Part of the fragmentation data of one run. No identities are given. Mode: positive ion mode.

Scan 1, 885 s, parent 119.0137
m/z | int
90.944 | 65
94.946 | 54
97.014 | 100
105.016 | 62
107.860 | 30
114.982 | 41
115.961 | 41
119.012 | 73

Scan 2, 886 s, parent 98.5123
m/z | int
86.008 | 9
87.005 | 100
88.004 | 15
90.949 | 19
96.010 | 100
97.008 | 19

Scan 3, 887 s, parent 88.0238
m/z | int
86.005 | 100

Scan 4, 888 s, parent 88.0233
m/z | int
78.003 | 100
86.006 | 32

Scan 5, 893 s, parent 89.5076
m/z | int
78.001 | 3
81.045 | 2
86.007 | 6
87.005 | 100
88.005 | 2

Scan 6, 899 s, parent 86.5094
m/z | int
74.936 | 57
77.961 | 62
77.994 | 62
81.936 | 89
82.996 | 100

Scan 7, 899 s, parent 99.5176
m/z | int
77.998 | 10
87.005 | 100
88.003 | 20
88.022 | 8
90.950 | 16
96.010 | 66
97.012 | 6
98.009 | 6

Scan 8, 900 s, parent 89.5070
m/z | int
87.005 | 100
87.287 | 8
87.504 | 9

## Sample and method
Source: Citrus sinensis
Mass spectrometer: maXis 4G
Material: leaf
Extract: ethanol (100%)
Dataset: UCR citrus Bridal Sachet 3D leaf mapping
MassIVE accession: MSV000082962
